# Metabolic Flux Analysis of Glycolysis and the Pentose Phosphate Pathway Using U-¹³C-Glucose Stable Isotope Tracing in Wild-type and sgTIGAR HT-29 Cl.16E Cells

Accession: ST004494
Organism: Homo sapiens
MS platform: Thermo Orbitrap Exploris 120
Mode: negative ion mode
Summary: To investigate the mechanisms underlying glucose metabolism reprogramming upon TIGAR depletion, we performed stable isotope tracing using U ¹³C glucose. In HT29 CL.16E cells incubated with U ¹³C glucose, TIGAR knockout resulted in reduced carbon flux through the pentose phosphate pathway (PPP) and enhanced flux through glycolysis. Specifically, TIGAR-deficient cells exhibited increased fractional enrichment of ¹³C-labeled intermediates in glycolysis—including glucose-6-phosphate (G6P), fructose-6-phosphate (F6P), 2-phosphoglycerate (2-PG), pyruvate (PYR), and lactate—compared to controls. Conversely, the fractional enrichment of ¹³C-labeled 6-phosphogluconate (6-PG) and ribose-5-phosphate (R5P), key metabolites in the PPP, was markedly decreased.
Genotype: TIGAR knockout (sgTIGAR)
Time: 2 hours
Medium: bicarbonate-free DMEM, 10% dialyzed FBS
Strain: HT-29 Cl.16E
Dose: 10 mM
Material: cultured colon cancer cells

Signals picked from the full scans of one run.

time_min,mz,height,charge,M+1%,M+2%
5.24,413.0361,2.0e5,-,-,-
5.25,288.0660,2.0e6,1,11,12
5.25,254.0783,1.1e6,1,10,14
5.25,679.1064,1.0e6,1,26,30
5.25,310.0792,4.3e5,1,17,20
5.25,406.0018,3.7e5,-,-,-
5.25,177.0339,3.4e5,-,-,-
5.25,325.9909,3.2e5,-,-,-
5.25,448.0174,2.6e5,-,-,-
5.25,986.1900,1.9e5,1,40,62
5.25,635.1423,1.8e6,1,24,26
5.25,201.0255,1.7e6,-,-,-
5.25,310.0900,1.4e6,1,26,6
5.25,657.1247,1.0e6,1,29,26
5.25,307.0745,6.9e5,-,-,-
5.25,133.0143,4.9e5,-,-,-
5.25,514.0465,4.8e5,-,-,-
5.25,143.0462,4.6e5,-,-,-
5.25,160.0074,3.9e5,-,-,-
5.25,210.0884,2.3e5,-,-,-
5.25,366.0143,2.2e5,1,16,-
5.25,179.0462,1.9e5,-,-,-
5.26,78.9591,1.4e6,-,-,-
5.26,267.0722,4.8e5,1,15,-
5.26,110.9853,3.7e5,-,-,-
5.26,410.0615,2.1e5,-,-,-
5.26,382.1215,1.1e6,1,6,-
5.26,203.0866,3.6e5,-,-,-
5.26,161.0456,1.6e6,1,8,6
5.26,99.0452,5.0e5,-,-,-
5.26,101.0244,2.1e5,-,-,-
5.26,187.0248,2.0e5,-,-,-
5.27,664.1176,9.5e5,1,25,-
5.27,134.8947,5.0e5,-,-,-
5.27,669.1345,2.5e5,1,20,-
5.27,686.0997,2.1e5,1,23,-
5.29,143.9915,4.7e5,-,-,-
5.29,116.9725,2.7e5,-,-,-
5.31,154.0622,1.2e6,-,-,-
5.31,239.0398,4.9e5,1,7,-
5.31,321.1303,3.8e5,-,-,-
5.31,134.0472,3.0e5,-,-,-
5.31,640.1941,2.2e5,1,28,-
5.32,644.0391,6.3e5,1,23,-
5.32,724.0764,3.4e5,1,32,-
5.32,806.0795,2.6e5,1,25,-
5.32,749.1220,1.9e5,1,34,-
5.32,684.0839,1.1e6,1,27,7
5.32,562.0358,1.1e6,1,16,5
5.32,195.0510,7.0e5,-,-,-
5.32,744.1055,6.5e5,1,32,7
5.32,689.1006,3.7e5,1,16,-
5.32,73.5673,3.7e5,-,-,-
5.32,191.0196,3.1e5,-,-,-
5.32,567.0525,3.0e5,1,17,-
5.33,130.0420,6.9e5,-,-,-
5.33,550.0874,1.1e6,1,24,8
5.33,231.0235,1.1e6,1,8,29
5.33,134.8947,6.0e5,-,-,-
5.33,193.0260,4.9e5,-,-,-
5.33,250.0309,3.4e5,-,-,-
5.33,132.0483,2.7e5,-,-,-
5.33,747.0795,2.2e5,-,-,-
5.34,133.0143,1.6e6,1,7,17
5.34,151.0626,8.3e5,-,-,-
5.34,129.0387,7.9e5,-,-,-
5.34,185.9774,6.4e5,-,-,-
5.34,672.1354,6.0e5,1,27,-
5.34,104.0625,5.6e5,-,-,-
5.34,170.0344,5.3e5,-,-,-
5.34,134.0472,4.8e5,1,9,-
5.34,858.1356,3.4e5,-,-,-
5.34,544.0673,2.7e5,-,-,-
5.34,831.1373,1.8e6,1,23,42
5.34,853.1187,1.1e6,1,37,41
5.34,421.1577,4.5e5,-,-,-
5.34,836.1538,4.3e5,1,47,46
5.34,835.1505,2.7e5,-,-,-
5.34,1022.1537,2.6e5,1,44,-
5.34,72.9931,2.2e5,-,-,-
5.35,200.9863,1.6e6,-,-,-
5.35,245.9711,1.3e6,-,-,-
5.35,314.1189,1.2e6,-,-,-
5.35,195.0510,1.1e6,-,-,-
5.35,809.1550,7.3e5,1,35,46
5.35,129.0194,4.5e5,-,-,-
5.35,308.0987,4.4e5,-,-,-
5.35,382.1215,3.8e5,-,-,-
5.35,316.1255,3.6e5,-,-,-
5.35,247.9779,3.4e5,-,-,-
5.35,814.1718,2.4e5,-,-,-
5.35,261.0729,2.1e5,-,-,-
5.35,246.9712,1.9e5,-,-,-
5.35,231.0986,1.0e6,-,-,-
5.35,165.9602,7.7e5,-,-,-
5.35,320.0978,7.5e5,-,-,-
5.35,528.0798,4.7e5,-,-,-
5.35,530.0866,4.4e5,-,-,-
5.35,331.0550,3.4e5,-,-,-
5.35,451.0963,3.1e5,-,-,-
5.35,184.9709,3.1e5,-,-,-
5.35,74.0247,3.1e5,-,-,-
5.35,186.9808,2.8e5,-,-,-
5.35,139.9810,2.4e5,-,-,-
5.35,310.0900,2.0e5,-,-,-
5.35,550.0621,1.9e5,-,-,-
5.36,319.0945,1.6e6,-,-,-
5.36,359.0448,1.4e6,-,-,-
5.36,361.0515,9.6e5,1,27,-
5.36,170.0345,8.9e5,-,-,-
5.36,227.9606,4.6e5,-,-,-
5.36,363.0583,3.7e5,-,-,-
5.36,114.0194,3.6e5,-,-,-
5.36,552.0685,3.5e5,-,-,-
5.36,100.0404,3.1e5,-,-,-
5.36,353.0368,3.0e5,-,-,-
5.36,532.0931,2.9e5,-,-,-
5.36,296.1082,2.6e5,-,-,-
5.36,203.0198,2.6e5,-,-,-
5.36,165.0405,2.6e5,-,-,-
5.36,156.9965,2.4e5,-,-,-
5.36,287.9868,2.2e5,-,-,-
5.36,171.0379,2.2e5,-,-,-
5.36,84.0455,2.1e5,-,-,-
5.36,322.1045,2.0e5,-,-,-
5.36,201.0711,1.5e6,1,12,15
5.36,106.0695,1.1e6,-,-,-
5.36,133.0521,1.0e6,-,-,-
5.36,147.0430,7.6e5,-,-,-
5.36,136.0431,7.3e5,-,-,-
5.36,112.0517,4.7e5,-,-,-
5.36,85.0295,3.9e5,-,-,-
5.36,321.1012,3.6e5,-,-,-
5.36,265.1480,2.9e5,-,-,-
5.36,355.0436,2.7e5,-,-,-
5.36,194.9969,2.4e5,-,-,-
5.36,98.0248,2.3e5,-,-,-
5.36,129.0324,2.2e5,-,-,-
5.36,171.0411,2.2e5,-,-,-
5.36,203.0866,1.6e6,-,-,-
5.36,173.0091,1.3e6,-,-,-
5.36,442.0732,5.8e5,-,-,-
5.36,404.5589,4.7e5,-,-,-
5.36,464.0550,4.0e5,-,-,-
5.36,375.0188,3.9e5,-,-,-
5.36,169.0312,2.6e5,-,-,-
5.36,294.9935,2.6e5,-,-,-
5.36,516.0709,2.5e5,-,-,-
5.36,172.0413,2.4e5,-,-,-
5.36,342.0797,2.3e5,-,-,-
5.36,228.0365,2.2e5,-,-,-
5.36,543.9655,1.9e5,-,-,-
5.37,305.0788,7.8e5,-,-,-
5.37,204.0513,4.8e5,-,-,-
5.37,644.2444,4.5e5,-,-,-
5.37,379.1358,4.3e5,-,-,-
5.37,306.0819,3.6e5,-,-,-
5.37,514.0640,3.2e5,-,-,-
5.37,196.0365,2.5e5,-,-,-
5.37,606.8871,2.2e5,-,-,-
5.37,307.0853,2.0e5,-,-,-
5.37,239.0773,1.9e5,-,-,-
5.37,323.0473,1.3e6,1,19,-
5.37,304.0754,1.0e6,-,-,-
5.37,345.0292,9.6e5,-,-,-
5.37,325.0540,8.1e5,-,-,-
5.37,372.9633,6.8e5,-,-,-
5.37,347.0358,5.9e5,-,-,-
5.37,221.0771,5.6e5,-,-,-
5.37,330.0765,4.0e5,-,-,-
5.37,361.0030,2.7e5,-,-,-
5.37,619.0745,2.0e5,-,-,-
5.38,118.0138,1.7e6,-,-,-
5.38,428.0574,7.7e5,-,-,-
5.38,218.0670,6.8e5,-,-,-
5.38,72.0091,6.5e5,-,-,-
5.38,119.0170,4.7e5,-,-,-
5.38,168.9894,4.4e5,-,-,-
5.38,154.9986,4.2e5,-,-,-
5.38,403.5555,3.8e5,2,33,-
5.38,450.0395,3.7e5,-,-,-
5.38,326.0575,3.1e5,-,-,-
5.38,158.9391,2.9e5,-,-,-
5.38,348.0394,2.8e5,-,-,-
5.38,327.0607,2.7e5,-,-,-
5.38,817.1206,2.3e5,-,-,-
5.38,808.1186,2.1e5,-,-,-
5.38,606.8953,1.9e5,-,-,-
5.38,192.0231,7.6e5,-,-,-
5.38,73.0206,6.9e5,-,-,-
5.38,133.0274,6.1e5,-,-,-
5.38,72.0172,6.1e5,-,-,-
5.38,113.0155,5.9e5,-,-,-
5.38,810.1251,3.4e5,-,-,-
5.38,500.0485,3.0e5,-,-,-
5.38,430.0641,2.9e5,-,-,-
5.38,248.9689,2.6e5,-,-,-
5.38,70.0299,2.5e5,-,-,-
5.38,405.0607,2.5e5,-,-,-
5.38,605.0587,2.3e5,-,-,-
5.39,117.0298,5.4e5,-,-,-
5.39,444.0758,3.3e5,-,-,-
5.39,84.9387,2.9e5,-,-,-
5.39,511.0249,2.2e5,-,-,-
5.39,313.0451,2.0e5,-,-,-
5.39,311.0384,1.2e6,-,-,-
5.39,292.0666,7.3e5,-,-,-
5.39,265.0331,6.5e5,-,-,-
5.39,486.0328,5.4e5,1,26,-
5.39,189.0041,2.6e5,-,-,-
5.39,348.9941,2.1e5,-,-,-
5.40,309.0317,1.9e6,1,18,7
5.40,291.0632,1.2e6,-,-,-
5.40,115.9207,1.0e6,-,-,-
5.40,125.9653,8.6e5,-,-,-
5.40,334.0237,5.4e5,-,-,-
5.40,112.0121,5.3e5,-,-,-
5.40,312.0417,5.0e5,-,-,-
5.40,87.0087,4.8e5,-,-,-
5.40,231.9555,4.5e5,-,-,-
5.40,346.9874,4.2e5,-,-,-
5.40,99.9258,3.3e5,-,-,-
5.40,343.0193,2.8e5,-,-,-
5.40,321.9853,2.7e5,-,-,-
5.40,284.0542,2.2e5,-,-,-
5.40,174.9884,2.0e5,-,-,-
5.40,307.1147,1.2e6,1,12,-
5.40,333.0203,9.3e5,-,-,-
5.40,143.9758,8.5e5,-,-,-
5.40,488.0395,5.6e5,-,-,-
5.40,510.0217,3.1e5,-,-,-
5.40,489.0430,3.1e5,-,-,-
5.40,126.9687,3.0e5,-,-,-
5.40,144.9792,2.9e5,-,-,-
5.40,641.0532,2.6e5,-,-,-
5.40,665.0414,2.5e5,-,-,-
5.40,214.0208,2.2e5,-,-,-
5.40,490.0463,2.0e5,-,-,-
5.40,666.0447,1.9e5,-,-,-
5.40,508.0149,2.9e5,-,-,-
5.40,335.0271,2.8e5,-,-,-
5.40,643.0596,2.5e5,1,61,54
5.40,293.0699,2.3e5,-,-,-
5.40,663.0344,2.1e5,-,-,-
5.41,219.0145,2.0e5,-,-,-
5.41,272.0541,1.9e5,-,-,-
5.41,194.9058,1.0e6,-,-,-
5.41,128.0354,9.6e5,-,-,-
5.41,154.0122,5.1e5,-,-,-
5.42,231.0623,3.8e5,-,-,-
5.42,263.0795,2.3e5,-,-,-
5.42,233.0690,1.9e5,-,-,-
5.42,90.0469,8.9e5,-,-,-
5.42,134.8947,6.8e5,-,-,-
5.42,112.0517,4.2e5,1,8,-
5.42,146.9659,3.3e5,-,-,-
5.42,136.8917,2.5e5,-,-,-
5.42,96.9696,1.9e5,-,-,-
5.43,217.0078,1.3e6,1,9,28
5.43,236.0153,6.7e5,1,12,27
5.43,644.2446,5.8e5,1,16,11
5.43,280.1038,3.7e5,1,15,-
5.43,323.0287,5.6e5,1,11,22
5.43,632.2044,5.2e5,1,28,6
5.43,357.1038,4.4e5,-,-,-
5.43,647.2546,3.8e5,-,-,-
5.43,318.0184,2.8e5,-,-,-
5.44,225.0993,1.9e6,1,10,-
5.44,194.9058,1.8e6,-,-,-
5.44,154.0622,4.9e5,-,-,-
5.45,201.0255,1.6e6,-,-,-
5.45,310.0770,2.8e5,1,11,-
5.46,201.0255,1.6e6,-,-,-
5.46,143.9915,3.2e5,-,-,-
5.46,195.9058,2.8e5,-,-,-
5.46,194.9059,1.8e6,-,-,-
5.46,243.0623,3.5e5,1,9,-
5.46,239.0398,2.3e5,-,-,-
5.46,257.0780,2.0e5,1,12,-
5.47,193.0354,3.0e5,1,10,-
5.48,199.0555,2.6e5,-,-,-
5.48,168.9894,3.6e5,1,5,-
5.50,334.1257,7.8e5,1,13,-
5.50,168.9894,3.4e5,1,5,-
5.50,143.9915,5.3e5,-,-,-
5.50,154.9474,2.0e5,-,-,-
5.51,188.0564,2.9e5,-,-,-
5.51,305.0231,3.9e5,1,9,-
5.52,387.0262,2.9e5,-,-,-
5.52,272.8832,2.3e5,-,-,-
5.53,201.0255,1.7e6,-,-,-
5.53,88.0404,3.9e5,-,-,-
5.53,223.0200,2.5e5,-,-,-
5.54,143.9915,5.6e5,-,-,-
5.54,117.0194,1.9e6,-,-,-
5.54,174.0408,1.4e6,1,7,9
5.54,116.9725,2.5e5,-,-,-
5.54,130.0510,2.0e5,-,-,-
5.54,114.0197,1.9e5,-,-,-
5.54,73.0295,1.7e6,-,-,-
5.54,78.9590,3.0e5,-,-,-
5.54,96.9696,2.4e5,-,-,-
5.55,75.0362,3.9e5,-,-,-
5.55,118.0227,3.5e5,-,-,-
5.55,239.1150,1.9e5,1,15,-
5.56,203.0230,2.5e5,-,-,-
5.57,75.0362,8.8e5,-,-,-
5.57,99.0088,8.3e5,1,6,24
5.57,74.0329,8.2e5,-,-,-
5.57,120.0294,7.5e5,-,-,-
5.57,121.0328,2.6e5,-,-,-
5.57,76.0396,2.5e5,-,-,-
5.57,216.9446,2.2e5,-,-,-
5.58,258.0385,9.8e5,-,-,-
5.58,343.0911,6.9e5,1,11,-
5.58,171.0064,5.4e5,-,-,-
5.58,243.0275,4.0e5,-,-,-
5.58,174.0165,3.6e5,-,-,-
5.58,111.0088,1.5e6,-,-,-
5.58,273.9417,3.2e5,-,-,-
5.58,203.0230,3.0e5,-,-,-
5.58,352.0565,2.9e5,-,-,-
5.58,112.0122,2.9e5,-,-,-
5.58,168.9813,2.6e5,-,-,-
5.58,502.0736,2.0e5,-,-,-
5.59,650.0376,1.0e6,1,27,-
5.59,229.0119,6.7e5,-,-,-
5.59,168.9893,5.2e5,-,-,-
5.59,112.0517,4.9e5,-,-,-
5.59,628.5575,3.9e5,-,-,-
5.59,643.0607,3.7e5,1,34,58
5.59,639.0927,3.1e5,1,44,-
5.59,652.0570,3.0e5,-,-,-
5.59,654.0510,2.7e5,1,55,-
5.59,120.0316,2.4e5,-,-,-
5.59,328.9371,2.3e5,-,-,-
5.59,666.0118,2.2e5,-,-,-
5.59,705.9996,1.2e6,1,29,16
5.59,684.0516,9.7e5,1,18,-
5.59,111.0200,9.3e5,-,-,-
5.59,306.5470,7.5e5,-,-,-
5.59,305.5436,5.3e5,2,45,-
5.59,644.0301,5.2e5,1,21,19
5.59,563.0688,5.1e5,1,23,-
5.59,151.5198,3.5e5,-,-,-
5.59,726.0341,3.5e5,-,-,-
5.59,216.9846,2.9e5,-,-,-
5.59,282.0385,2.5e5,-,-,-
5.59,946.6005,2.4e5,-,-,-
5.59,305.0423,2.0e5,-,-,-
5.59,945.5957,1.9e5,2,67,-
5.59,302.5335,1.9e6,2,26,-
5.59,145.0142,1.2e6,1,10,-
5.59,203.0866,1.2e6,-,-,-
5.59,632.0696,1.0e6,1,64,-
5.59,96.9696,9.9e5,-,-,-
5.59,494.0469,6.6e5,1,16,-
5.59,631.0662,5.6e5,2,66,-
5.59,692.0788,5.5e5,-,-,-
5.59,712.0193,4.7e5,-,-,-
5.59,714.0264,4.7e5,-,-,-
5.59,690.0723,3.8e5,-,-,-
5.59,748.0154,3.7e5,-,-,-
5.59,634.5774,2.8e5,1,46,-
5.59,323.0286,2.8e5,-,-,-
5.59,953.5779,2.3e5,2,79,-
5.59,949.6093,2.2e5,-,-,-
5.59,103.0309,2.1e5,-,-,-
5.59,571.0953,2.0e5,-,-,-
5.59,942.5860,1.9e5,2,64,-
5.60,271.9261,1.0e6,-,-,-
5.60,102.0278,9.8e5,-,-,-
5.60,201.0710,7.5e5,1,19,26
5.60,78.9590,7.2e5,-,-,-
5.60,710.0611,6.5e5,1,26,-
5.60,641.1014,4.4e5,-,-,-
5.60,196.8949,4.2e5,-,-,-
5.60,172.0008,4.1e5,-,-,-
5.60,217.0031,4.0e5,-,-,-
5.60,656.0583,3.3e5,1,36,-
5.60,642.0572,3.1e5,2,73,-
5.60,632.5713,2.9e5,-,-,-
5.60,716.0799,2.7e5,-,-,-
5.60,158.9391,2.3e5,-,-,-
5.60,637.5878,2.1e5,-,-,-
5.60,650.5396,2.1e5,-,-,-
5.60,211.0014,2.0e5,-,-,-
5.60,756.0420,2.0e5,-,-,-
5.60,134.8947,1.0e6,-,-,-
5.60,732.0403,6.3e5,1,24,-
5.60,658.0649,4.4e5,-,-,-
5.60,639.0474,4.0e5,1,28,-
5.60,173.0091,3.5e5,-,-,-
5.60,192.0231,3.3e5,-,-,-
5.60,113.0155,3.1e5,-,-,-
5.60,718.0873,2.7e5,-,-,-
5.60,104.0345,2.5e5,-,-,-
5.60,87.0087,2.3e5,-,-,-
5.60,180.9000,2.2e5,-,-,-
5.61,201.0255,1.8e6,1,8,-
